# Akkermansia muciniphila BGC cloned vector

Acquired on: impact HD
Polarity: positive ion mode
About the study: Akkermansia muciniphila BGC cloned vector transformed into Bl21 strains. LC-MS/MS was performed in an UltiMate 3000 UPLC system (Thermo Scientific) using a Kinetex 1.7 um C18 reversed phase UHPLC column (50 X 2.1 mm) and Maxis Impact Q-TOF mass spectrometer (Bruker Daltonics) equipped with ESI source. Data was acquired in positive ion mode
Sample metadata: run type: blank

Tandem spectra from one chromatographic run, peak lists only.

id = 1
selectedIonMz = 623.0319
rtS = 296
623.0319 | 999; 540.0063 | 852; 477.9889 | 321; 558.0171 | 288;
393.9708 | 204; 475.9940 | 173; 455.9875 | 150; 415.9731 | 118;
331.9548 | 111; 541.0086 | 111; 413.9762 | 107; 289.9434 | 78;
351.9603 | 69; 457.9821 | 52; 269.9395 | 41; 373.9652 | 35;
395.9667 | 35; 559.0197 | 34

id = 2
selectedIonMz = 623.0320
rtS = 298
623.0322 | 999; 540.0067 | 753; 477.9899 | 305; 558.0156 | 260;
455.9879 | 156; 475.9936 | 155; 393.9718 | 152; 415.9722 | 113;
413.9769 | 89; 541.0099 | 83; 331.9556 | 77; 351.9609 | 64;
457.9828 | 51; 287.9472 | 47; 289.9439 | 43; 353.9558 | 39;
559.0237 | 39; 478.9903 | 38; 291.9393 | 36

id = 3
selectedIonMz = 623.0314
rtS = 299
623.0314 | 999; 540.0057 | 872; 477.9896 | 321; 558.0166 | 307;
393.9709 | 213; 475.9932 | 191; 455.9878 | 150; 413.9766 | 114;
541.0086 | 107; 415.9722 | 101; 331.9546 | 91; 351.9599 | 79;
457.9826 | 65; 289.9438 | 51; 373.9647 | 42; 478.9917 | 42;
395.9670 | 36; 559.0216 | 35; 290.9289 | 35; 291.9389 | 34;
329.9570 | 34

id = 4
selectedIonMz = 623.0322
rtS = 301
623.0315 | 999; 540.0059 | 878; 477.9892 | 309; 558.0157 | 305;
475.9928 | 197; 393.9717 | 176; 455.9873 | 166; 415.9734 | 126;
413.9759 | 122; 541.0104 | 107; 331.9555 | 100; 351.9596 | 89;
289.9439 | 66; 457.9809 | 54; 287.9477 | 45; 478.9919 | 44;
559.0201 | 42; 353.9577 | 42; 245.9358 | 40; 373.9655 | 40;
269.9384 | 39; 352.9450 | 38; 125.9915 | 36

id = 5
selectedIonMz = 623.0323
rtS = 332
623.0323 | 999; 540.0063 | 984; 477.9889 | 362; 558.0167 | 312;
475.9942 | 232; 393.9710 | 224; 455.9869 | 159; 413.9781 | 140;
331.9535 | 128; 415.9735 | 114; 541.0075 | 95; 289.9427 | 76;
457.9845 | 76; 351.9594 | 67; 353.9582 | 58; 287.9482 | 47;
373.9645 | 44; 333.9534 | 42; 291.9390 | 41; 395.9648 | 40;
349.9646 | 40; 559.0178 | 40

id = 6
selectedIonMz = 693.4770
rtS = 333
693.4731 | 999; 549.4877 | 196; 523.4685 | 126; 550.4890 | 66;
524.4735 | 46; 521.4540 | 39

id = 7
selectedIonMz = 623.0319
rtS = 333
623.0323 | 999; 540.0057 | 854; 477.9900 | 305; 558.0154 | 272;
475.9937 | 180; 393.9708 | 170; 455.9891 | 151; 415.9737 | 123;
413.9775 | 118; 331.9540 | 96; 541.0090 | 93; 351.9613 | 53;
457.9832 | 52; 289.9445 | 47; 395.9662 | 43; 478.9899 | 41;
333.9508 | 36; 373.9654 | 36

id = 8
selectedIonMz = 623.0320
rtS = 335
623.0322 | 999; 540.0057 | 903; 477.9901 | 361; 558.0162 | 303;
475.9942 | 186; 393.9701 | 172; 455.9871 | 166; 415.9733 | 126;
413.9777 | 126; 541.0088 | 109; 331.9544 | 83; 351.9604 | 63;
289.9439 | 58; 395.9691 | 42; 290.9285 | 42; 457.9858 | 41;
353.9536 | 39; 291.9377 | 36; 311.9466 | 36; 478.9892 | 35;
373.9651 | 35

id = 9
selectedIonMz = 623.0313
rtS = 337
623.0324 | 999; 540.0055 | 810; 477.9898 | 338; 558.0163 | 271;
475.9932 | 177; 455.9880 | 163; 393.9684 | 152; 413.9760 | 110;
541.0078 | 102; 415.9727 | 95; 331.9525 | 64; 289.9456 | 63;
457.9817 | 59; 351.9597 | 54; 353.9554 | 41; 291.9402 | 38

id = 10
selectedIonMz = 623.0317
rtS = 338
623.0327 | 999; 540.0061 | 789; 477.9899 | 341; 558.0160 | 318;
475.9925 | 161; 393.9707 | 159; 455.9875 | 146; 413.9779 | 113;
331.9544 | 106; 415.9733 | 103; 541.0090 | 76; 351.9608 | 68;
289.9443 | 53; 457.9840 | 48; 291.9398 | 47; 287.9483 | 42;
333.9508 | 41; 478.9883 | 38; 353.9587 | 38; 269.9381 | 36;
559.0175 | 35

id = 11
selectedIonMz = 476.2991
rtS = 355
476.2982 | 999; 474.2825 | 143; 420.2373 | 81; 418.2208 | 36;
473.3510 | 20; 421.2415 | 19; 474.3517 | 18; 184.8913 | 13;
305.1727 | 12; 278.1496 | 9

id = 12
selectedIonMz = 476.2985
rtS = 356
476.2988 | 999; 474.2830 | 616; 418.2209 | 64; 420.2342 | 51;
473.3462 | 39; 305.1720 | 28; 474.2385 | 23; 421.2485 | 21;
277.1400 | 20

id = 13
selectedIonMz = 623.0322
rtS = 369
623.0319 | 999; 540.0067 | 754; 477.9893 | 315; 558.0167 | 263;
475.9932 | 215; 455.9867 | 180; 393.9716 | 169; 413.9781 | 128;
541.0104 | 116; 415.9724 | 109; 331.9540 | 99; 289.9447 | 60;
351.9607 | 58; 353.9578 | 49; 478.9844 | 49; 269.9375 | 49;
457.9818 | 46; 291.9398 | 46; 373.9639 | 45; 559.0190 | 41;
333.9519 | 38

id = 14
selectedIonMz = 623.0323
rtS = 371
623.0319 | 999; 540.0058 | 915; 477.9893 | 310; 558.0165 | 288;
475.9931 | 221; 393.9713 | 179; 455.9868 | 165; 413.9779 | 129;
415.9722 | 116; 541.0089 | 97; 331.9557 | 88; 351.9629 | 67;
289.9431 | 49; 395.9660 | 47; 457.9828 | 43; 329.9599 | 38;
125.9927 | 37; 290.9305 | 37; 349.9657 | 35

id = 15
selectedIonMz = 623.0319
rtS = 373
623.0323 | 999; 540.0064 | 892; 477.9890 | 385; 558.0159 | 294;
475.9927 | 211; 393.9721 | 205; 455.9880 | 163; 413.9781 | 132;
541.0090 | 113; 331.9551 | 100; 415.9737 | 95; 351.9613 | 83;
289.9429 | 72; 457.9849 | 58; 329.9574 | 47; 559.0235 | 41;
395.9697 | 41; 290.9278 | 39; 125.9933 | 39; 353.9569 | 37;
287.9500 | 36; 478.9880 | 35

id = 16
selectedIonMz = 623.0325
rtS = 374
623.0324 | 999; 540.0058 | 841; 477.9889 | 340; 558.0175 | 305;
475.9941 | 201; 393.9709 | 185; 455.9891 | 181; 541.0087 | 129;
413.9794 | 124; 415.9749 | 109; 331.9538 | 83; 351.9594 | 74;
289.9455 | 63; 457.9807 | 50; 353.9540 | 41; 373.9653 | 40;
269.9362 | 40; 290.9265 | 37; 125.9924 | 36; 478.9883 | 34;
333.9502 | 34

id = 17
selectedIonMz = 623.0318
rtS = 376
623.0317 | 999; 540.0060 | 801; 477.9908 | 283; 558.0174 | 248;
475.9941 | 180; 393.9708 | 143; 413.9765 | 143; 455.9901 | 142;
415.9728 | 127; 331.9553 | 93; 541.0090 | 90; 351.9612 | 70;
289.9442 | 55; 457.9850 | 48; 353.9576 | 45; 395.9662 | 37;
291.9403 | 36

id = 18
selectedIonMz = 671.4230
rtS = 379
671.4257 | 999; 360.2154 | 666; 407.2407 | 660; 361.2182 | 126;
408.2456 | 97; 615.3621 | 52; 535.3249 | 44; 362.2193 | 38;
279.1506 | 36

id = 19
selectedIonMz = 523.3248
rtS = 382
521.3074 | 999; 523.3239 | 574; 465.2438 | 111

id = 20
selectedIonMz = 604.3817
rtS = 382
604.3825 | 999; 602.3670 | 879; 546.3036 | 115; 548.3210 | 108;
549.3215 | 49; 547.3098 | 36; 472.2323 | 30; 502.3179 | 22;
428.2445 | 21; 528.2933 | 20

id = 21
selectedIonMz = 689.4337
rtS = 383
689.4356 | 999; 549.4888 | 461; 550.4881 | 189; 634.3727 | 44;
633.3715 | 40; 313.2742 | 32; 83.0883 | 27; 551.4909 | 27;
121.1035 | 25; 311.2604 | 23; 280.2703 | 22; 95.0865 | 22;
149.1333 | 20; 517.3323 | 20; 547.4699 | 19; 236.1285 | 18;
237.2300 | 17; 195.0049 | 17; 97.1007 | 16; 239.2312 | 16

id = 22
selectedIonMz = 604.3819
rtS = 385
604.3811 | 999; 602.3693 | 347; 548.3187 | 114; 546.3061 | 57

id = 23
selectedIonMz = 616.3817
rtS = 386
616.3818 | 999; 560.3187 | 87; 561.3235 | 27; 486.2440 | 10;
540.0091 | 10; 504.2508 | 7; 487.2624 | 6; 562.3359 | 6;
477.9918 | 5

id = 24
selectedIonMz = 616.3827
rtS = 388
616.3821 | 999; 560.3224 | 94; 561.3206 | 42; 540.0005 | 32;
562.3307 | 27; 504.2543 | 21; 477.9836 | 15; 486.2426 | 14;
563.3314 | 11; 558.0152 | 8; 455.9838 | 7; 393.9730 | 7;
235.0632 | 7

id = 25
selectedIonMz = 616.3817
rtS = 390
616.3836 | 999; 540.0077 | 120; 560.3161 | 76; 477.9922 | 38;
558.0204 | 27

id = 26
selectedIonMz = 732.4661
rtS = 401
732.4655 | 999; 730.4514 | 128; 589.5211 | 68; 676.4041 | 59;
590.5203 | 29; 591.5358 | 26; 677.4085 | 22; 195.0061 | 15;
592.5320 | 8; 678.4158 | 7; 95.0874 | 7; 184.0751 | 7;
294.2731 | 6; 151.1502 | 6; 265.2531 | 5; 233.2236 | 5

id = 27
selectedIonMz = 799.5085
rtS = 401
799.5068 | 999; 407.2408 | 360; 488.2986 | 333; 663.4097 | 187;
184.0738 | 86; 195.0048 | 85; 408.2402 | 74; 489.2991 | 72;
151.0754 | 63; 664.4063 | 59; 549.4911 | 58; 279.1595 | 50;
734.4633 | 32; 163.0657 | 30

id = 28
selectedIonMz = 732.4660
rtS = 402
732.4653 | 999; 730.4510 | 181; 676.4031 | 48; 589.5186 | 22;
677.4055 | 19; 674.3890 | 13; 590.5232 | 12; 591.5307 | 9;
620.3328 | 7; 675.3953 | 6; 602.3260 | 6; 678.4064 | 6;
195.0041 | 6

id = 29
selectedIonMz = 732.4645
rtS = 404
732.4646 | 999; 730.4498 | 584; 589.5188 | 95; 676.4031 | 69;
591.5336 | 53; 674.3907 | 45; 195.0041 | 45; 590.5287 | 36;
677.4043 | 19; 675.3978 | 16; 279.1584 | 15; 602.3309 | 13;
592.5378 | 13; 729.4647 | 13; 563.5039 | 12; 593.5397 | 12

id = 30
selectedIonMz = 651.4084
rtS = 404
651.4074 | 999; 649.3932 | 356; 595.3443 | 74; 593.3325 | 33;
596.3493 | 25; 521.2565 | 18; 279.1560 | 13; 594.3395 | 12

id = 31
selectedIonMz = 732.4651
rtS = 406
732.4654 | 999; 730.4515 | 321; 589.5209 | 283; 590.5220 | 140;
591.5337 | 137; 195.0063 | 87; 676.4033 | 70; 592.5419 | 36;
563.5003 | 36; 674.4048 | 33; 184.0730 | 30; 95.0879 | 29;
535.4722 | 27; 308.2920 | 25; 163.1453 | 22; 729.4759 | 22;
677.4055 | 20; 602.3300 | 19; 593.5458 | 18; 339.2935 | 17

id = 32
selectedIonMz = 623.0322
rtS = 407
623.0317 | 999; 540.0064 | 879; 477.9894 | 321; 558.0153 | 275;
475.9945 | 202; 393.9705 | 170; 455.9864 | 161; 413.9766 | 117;
415.9742 | 114; 331.9557 | 102; 541.0081 | 91; 351.9590 | 88;
289.9424 | 54; 395.9669 | 45; 457.9841 | 45; 287.9472 | 39;
333.9483 | 39; 329.9587 | 36; 353.9554 | 35; 269.9376 | 34

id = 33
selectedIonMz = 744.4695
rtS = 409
195.0035 | 999; 744.4664 | 837; 603.5354 | 284; 549.4890 | 165;
604.5388 | 92; 571.4700 | 64; 575.5035 | 59; 550.4919 | 55;
688.4024 | 53; 265.2526 | 47; 196.0062 | 31; 605.5447 | 29;
176.9937 | 29; 689.4073 | 24; 135.1182 | 23; 572.4734 | 23;
95.0857 | 21

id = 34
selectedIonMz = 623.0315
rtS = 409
623.0326 | 999; 540.0061 | 826; 477.9895 | 319; 558.0153 | 302;
475.9934 | 171; 455.9875 | 157; 393.9706 | 140; 413.9773 | 114;
415.9733 | 110; 541.0094 | 92; 331.9552 | 81; 351.9588 | 70;
289.9452 | 52; 457.9857 | 48; 353.9542 | 44; 333.9485 | 38;
395.9691 | 37

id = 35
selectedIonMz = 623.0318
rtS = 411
623.0322 | 999; 540.0054 | 780; 477.9889 | 335; 558.0168 | 271;
475.9945 | 187; 455.9876 | 159; 393.9711 | 150; 415.9715 | 105;
413.9772 | 102; 541.0107 | 99; 331.9557 | 84; 351.9596 | 47;
289.9441 | 45; 457.9832 | 43; 287.9489 | 39; 478.9875 | 37

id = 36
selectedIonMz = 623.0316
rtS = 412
623.0325 | 999; 540.0057 | 771; 477.9886 | 300; 558.0151 | 280;
475.9949 | 160; 393.9711 | 152; 455.9880 | 125; 415.9730 | 125;
413.9754 | 101; 541.0095 | 95; 331.9555 | 76; 351.9594 | 56;
289.9435 | 48; 457.9801 | 48; 353.9551 | 35; 559.0204 | 35

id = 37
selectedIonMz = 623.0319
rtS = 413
623.0319 | 999; 540.0057 | 811; 477.9884 | 321; 558.0169 | 287;
393.9706 | 197; 455.9879 | 178; 475.9940 | 176; 415.9720 | 123;
413.9783 | 113; 541.0081 | 103; 331.9552 | 95; 351.9586 | 88;
457.9850 | 64; 289.9446 | 62; 559.0212 | 44; 478.9894 | 40;
353.9563 | 36

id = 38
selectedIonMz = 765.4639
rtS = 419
765.4643 | 999; 195.0027 | 570; 198.9754 | 531; 591.5364 | 133;
575.5027 | 106; 625.5142 | 73; 216.9868 | 72; 509.2213 | 67;
597.4849 | 60; 723.4900 | 59; 576.5179 | 52; 164.0076 | 52;
511.2462 | 49; 549.4893 | 47; 326.2682 | 42; 563.5063 | 41;
592.5432 | 39; 95.0886 | 37; 284.8194 | 37; 435.1819 | 36;
603.5271 | 36; 135.1187 | 35; 487.2425 | 35; 489.2732 | 34;
120.9667 | 32

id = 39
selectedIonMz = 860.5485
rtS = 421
860.5496 | 999; 858.5362 | 132; 804.4850 | 49; 817.3660 | 12;
316.9146 | 10; 805.4828 | 9

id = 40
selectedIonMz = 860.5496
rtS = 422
860.5471 | 999; 858.5306 | 272; 804.4809 | 33; 817.3740 | 17;
802.4800 | 12; 316.9119 | 10; 805.4868 | 10; 858.3957 | 9;
523.1155 | 7; 549.4885 | 7
